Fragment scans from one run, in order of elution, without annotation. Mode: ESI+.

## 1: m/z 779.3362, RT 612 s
# very strong, > 50 %
575.376, 576.370, 643.366, 644.360
# strong, 15–50 %
184.076, 361.281, 475.357, 597.487, 711.353, 777.560

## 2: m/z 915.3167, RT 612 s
# very strong, > 50 %
643.364, 644.382, 711.350
# strong, 15–50 %
553.397, 574.579, 575.371, 712.353, 779.339, 912.653, 913.655

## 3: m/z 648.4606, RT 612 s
# very strong, > 50 %
648.461
# strong, 15–50 %
158.970, 239.969, 315.910, 424.217, 476.358, 477.350, 495.363, 577.384, 646.537

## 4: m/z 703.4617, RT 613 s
# very strong, > 50 %
184.075, 226.954, 339.295, 703.462
# strong, 15–50 %
185.081, 294.941, 340.294, 362.927, 364.267, 667.243

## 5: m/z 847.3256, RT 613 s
# very strong, > 50 %
643.360, 644.358, 711.350, 712.361
# strong, 15–50 %
179.116, 466.542, 681.344, 700.774, 785.567, 845.632

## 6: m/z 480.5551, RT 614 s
# very strong, > 50 %
480.553
# medium, 4–15 %
205.091, 228.270, 242.284, 337.074, 343.193, 363.846, 409.223, 425.280, 478.547

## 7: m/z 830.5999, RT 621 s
# very strong, > 50 %
150.129
# strong, 15–50 %
151.131, 184.074
# medium, 4–15 %
226.955, 354.908, 628.782, 696.766, 766.588, 767.581, 828.587

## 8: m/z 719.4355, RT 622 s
# very strong, > 50 %
184.076, 719.443
# strong, 15–50 %
200.951, 226.956, 242.935, 243.947, 362.934, 466.866, 516.843, 534.856

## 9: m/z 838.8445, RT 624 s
# very strong, > 50 %
226.954, 362.930, 430.919
# strong, 15–50 %
294.944, 432.927, 474.945, 498.893, 499.904, 768.569, 768.613

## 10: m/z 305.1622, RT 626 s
# very strong, > 50 %
213.233, 305.158
# strong, 15–50 %
212.236, 277.173
# medium, 4–15 %
251.057

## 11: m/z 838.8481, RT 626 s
# very strong, > 50 %
362.931, 430.921, 498.905
# strong, 15–50 %
184.076, 226.957, 294.939, 363.931, 566.909, 767.589, 835.599

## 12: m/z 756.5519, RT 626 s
# very strong, > 50 %
184.075, 756.549
# strong, 15–50 %
320.150, 352.908, 697.487
# medium, 4–15 %
246.143, 247.062, 277.147, 337.279, 362.932

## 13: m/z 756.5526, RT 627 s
# very strong, > 50 %
756.542
# strong, 15–50 %
96.057, 146.985, 150.127, 158.966, 184.074, 226.952, 488.873, 573.500, 697.481

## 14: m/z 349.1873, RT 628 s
# very strong, > 50 %
349.189
# strong, 15–50 %
109.102, 121.104, 267.189, 291.203, 292.161, 294.305, 303.065
# medium, 4–15 %
129.987

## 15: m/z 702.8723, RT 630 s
# very strong, > 50 %
226.955
# strong, 15–50 %
339.294, 340.288, 362.932
# medium, 4–15 %
150.129, 158.962, 184.077, 228.961, 294.939, 430.924

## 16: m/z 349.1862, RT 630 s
# very strong, > 50 %
349.184
# strong, 15–50 %
129.985, 164.932, 211.036, 262.257, 336.128
# medium, 4–15 %
347.248

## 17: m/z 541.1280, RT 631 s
# very strong, > 50 %
200.952, 541.126
# strong, 15–50 %
135.007, 201.965, 202.987, 288.289, 303.304, 309.183, 470.259, 538.697

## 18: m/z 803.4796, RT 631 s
# very strong, > 50 %
803.474
# strong, 15–50 %
184.073, 200.954, 226.956, 265.961, 270.979, 327.076, 465.226, 532.899, 633.292

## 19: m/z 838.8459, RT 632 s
# very strong, > 50 %
226.953, 362.935, 430.920
# strong, 15–50 %
294.945, 294.955, 389.387, 498.905, 566.895, 664.268, 768.593

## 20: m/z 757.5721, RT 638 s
# very strong, > 50 %
184.075
# strong, 15–50 %
146.982, 174.941, 175.151, 216.928, 226.957, 281.935, 309.138, 557.370, 647.560

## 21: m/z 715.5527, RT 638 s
# very strong, > 50 %
226.950, 647.566
# strong, 15–50 %
184.069, 242.945, 331.228, 648.559, 648.569, 663.816, 679.434, 713.499

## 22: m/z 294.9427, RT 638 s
# very strong, > 50 %
90.977, 158.967
# strong, 15–50 %
123.044, 155.070, 158.995, 159.966, 184.110, 226.956, 278.148, 293.203

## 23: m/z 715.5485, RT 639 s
# very strong, > 50 %
647.565
# strong, 15–50 %
184.072, 226.953, 398.875, 648.567, 649.578
# medium, 4–15 %
139.036, 337.268, 357.274, 715.550

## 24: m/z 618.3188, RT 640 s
# very strong, > 50 %
521.233, 522.235
# strong, 15–50 %
211.091, 315.059, 333.073, 335.073, 523.226
# medium, 4–15 %
243.959, 317.080, 562.248

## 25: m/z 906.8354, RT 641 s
# very strong, > 50 %
430.923
# strong, 15–50 %
226.954, 326.065, 326.921, 362.933, 498.905, 566.904, 620.471, 676.884, 702.878

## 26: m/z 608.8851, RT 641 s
# very strong, > 50 %
200.955
# strong, 15–50 %
129.991, 135.004, 255.237, 267.260, 282.319, 283.264, 336.934, 340.914, 392.169

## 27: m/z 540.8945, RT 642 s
# very strong, > 50 %
200.953
# strong, 15–50 %
135.002, 144.989, 158.965, 226.957, 251.890, 270.973, 321.132, 498.917, 539.323

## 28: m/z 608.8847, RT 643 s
# very strong, > 50 %
200.954, 336.931
# strong, 15–50 %
226.952, 232.906, 255.247, 266.966, 270.977, 283.265, 311.293, 390.838

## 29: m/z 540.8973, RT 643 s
# very strong, > 50 %
200.956
# strong, 15–50 %
132.993, 158.964, 226.949, 251.133, 265.969
# medium, 4–15 %
129.987, 135.001, 223.101, 330.880

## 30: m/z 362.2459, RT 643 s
# very strong, > 50 %
362.247
# strong, 15–50 %
90.978, 158.967, 226.952
# medium, 4–15 %
269.304, 292.076, 301.885, 360.381
# weak, ≤ 4 %
244.834

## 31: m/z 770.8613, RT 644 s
# very strong, > 50 %
184.074
# strong, 15–50 %
226.954, 362.934, 430.924, 768.559
# medium, 4–15 %
125.001, 150.127, 725.527, 767.818, 768.595

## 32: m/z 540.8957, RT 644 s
# very strong, > 50 %
158.967, 200.955, 226.953
# strong, 15–50 %
129.988, 135.006, 258.289, 282.286, 295.156, 314.165, 538.531

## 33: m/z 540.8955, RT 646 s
# very strong, > 50 %
200.953, 226.957
# strong, 15–50 %
135.007, 150.126, 158.965, 270.983, 282.316, 336.928, 345.235, 485.267

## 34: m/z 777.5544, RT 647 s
# very strong, > 50 %
226.952, 777.553
# strong, 15–50 %
147.983, 184.076, 193.124, 265.973, 353.083, 389.310, 481.329, 647.591

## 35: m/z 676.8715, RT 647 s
# very strong, > 50 %
135.001, 184.077, 200.954, 226.954, 265.965, 336.932, 404.918
# strong, 15–50 %
129.986, 362.934, 567.399

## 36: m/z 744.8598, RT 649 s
# very strong, > 50 %
184.076
# strong, 15–50 %
200.954, 226.955, 336.926, 605.550
# medium, 4–15 %
185.075, 265.971, 270.979, 362.943, 606.571

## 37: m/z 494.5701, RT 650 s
# very strong, > 50 %
494.570
# strong, 15–50 %
158.965
# medium, 4–15 %
140.960, 162.947, 226.961, 242.293, 263.167, 270.326, 426.249, 491.309

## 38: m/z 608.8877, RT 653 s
# very strong, > 50 %
200.955
# strong, 15–50 %
135.007, 158.970, 163.008, 226.950, 268.301, 283.268, 300.931, 336.941, 337.001

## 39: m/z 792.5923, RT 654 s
# very strong, > 50 %
226.953, 733.517, 734.511, 789.560, 790.552, 792.593
# strong, 15–50 %
158.964, 184.073, 261.085, 582.300

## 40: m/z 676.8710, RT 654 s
# very strong, > 50 %
200.957, 270.975, 336.932
# strong, 15–50 %
158.971, 226.953, 265.966, 268.943, 271.989, 355.280, 474.945

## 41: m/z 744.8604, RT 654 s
# very strong, > 50 %
184.075
# strong, 15–50 %
200.958, 226.954, 265.963, 336.934, 605.553
# medium, 4–15 %
362.933, 404.927, 496.577, 606.561

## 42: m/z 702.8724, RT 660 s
# very strong, > 50 %
226.955
# strong, 15–50 %
339.295, 362.932, 430.919
# medium, 4–15 %
279.268, 294.939, 301.211, 340.295, 561.529, 563.551

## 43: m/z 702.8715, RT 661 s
# very strong, > 50 %
226.954
# strong, 15–50 %
158.965, 294.950, 362.934
# medium, 4–15 %
164.146, 184.077, 186.081, 227.953, 228.958, 495.031

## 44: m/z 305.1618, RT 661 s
# very strong, > 50 %
122.037, 129.996, 174.109, 212.235, 305.166
# strong, 15–50 %
91.051, 191.069, 213.245, 276.140, 303.193

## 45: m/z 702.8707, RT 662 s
# very strong, > 50 %
226.954
# strong, 15–50 %
158.964, 294.942, 362.931
# medium, 4–15 %
184.079, 227.960, 279.281, 339.293, 430.918, 700.569

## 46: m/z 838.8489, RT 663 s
# very strong, > 50 %
226.957, 362.932
# strong, 15–50 %
150.136, 178.172, 294.940, 430.919, 498.897, 500.911, 566.900, 631.915

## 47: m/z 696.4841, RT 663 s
# very strong, > 50 %
560.507
# strong, 15–50 %
158.963, 226.956, 561.510
# medium, 4–15 %
130.967, 150.129, 220.945, 362.948, 470.290, 626.903

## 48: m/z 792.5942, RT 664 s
# very strong, > 50 %
226.954, 733.526, 790.565, 792.591
# strong, 15–50 %
252.984, 268.965, 435.233, 607.560, 775.558, 789.573

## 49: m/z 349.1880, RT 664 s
# very strong, > 50 %
349.186
# strong, 15–50 %
135.106, 304.158
# medium, 4–15 %
291.135

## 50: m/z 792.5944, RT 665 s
# very strong, > 50 %
158.965, 226.951, 792.590
# strong, 15–50 %
184.077, 276.935, 430.935, 587.552, 724.531, 733.519, 734.515

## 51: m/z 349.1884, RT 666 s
# very strong, > 50 %
349.186
# strong, 15–50 %
216.923, 217.122, 281.173, 313.104, 336.154

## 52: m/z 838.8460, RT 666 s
# very strong, > 50 %
226.954, 362.930, 430.921
# strong, 15–50 %
265.966, 294.944, 352.913, 410.883, 498.910, 704.430, 835.515

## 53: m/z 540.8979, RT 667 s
# very strong, > 50 %
200.955
# strong, 15–50 %
129.993, 135.007, 153.017, 158.965, 172.961, 226.953, 264.268, 265.968, 268.984

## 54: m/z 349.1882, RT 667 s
# very strong, > 50 %
349.186
# strong, 15–50 %
150.131, 207.102, 337.176
# medium, 4–15 %
215.036, 226.230, 293.159, 333.158, 336.165

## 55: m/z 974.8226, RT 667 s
# very strong, > 50 %
158.967, 226.954, 498.912, 566.899
# strong, 15–50 %
226.859, 270.979, 362.929, 430.918, 634.885, 915.851

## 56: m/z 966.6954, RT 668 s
# very strong, > 50 %
226.955, 966.694
# strong, 15–50 %
158.966, 216.925, 265.974, 472.904, 663.499, 811.809, 876.614, 919.516

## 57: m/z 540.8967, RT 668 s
# very strong, > 50 %
200.953
# strong, 15–50 %
135.013, 158.971, 190.066, 236.229, 254.294, 282.309, 335.144, 437.294, 521.405

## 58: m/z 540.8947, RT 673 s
# very strong, > 50 %
129.989, 200.955, 538.401
# strong, 15–50 %
158.966, 199.982, 226.955, 265.179, 265.957, 330.884, 404.858

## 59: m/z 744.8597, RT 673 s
# very strong, > 50 %
184.071, 226.954, 336.931, 401.944, 472.909
# strong, 15–50 %
200.957, 265.964, 430.922, 537.520, 540.907

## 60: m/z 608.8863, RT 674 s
# very strong, > 50 %
200.952
# strong, 15–50 %
129.992, 158.960, 226.951, 265.964, 282.320, 336.938
# medium, 4–15 %
338.274, 538.461, 607.158

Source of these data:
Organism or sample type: Homo sapiens
Instrument: maXis
Preparation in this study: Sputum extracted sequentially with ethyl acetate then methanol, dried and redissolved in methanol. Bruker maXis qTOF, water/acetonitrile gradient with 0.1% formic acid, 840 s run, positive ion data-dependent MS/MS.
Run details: clinical group: cystic fibrosis; extract: ethyl acetate then methanol; method: Bruker maXis qTOF, positive mode, LC-MS/MS; material: sputum
Title: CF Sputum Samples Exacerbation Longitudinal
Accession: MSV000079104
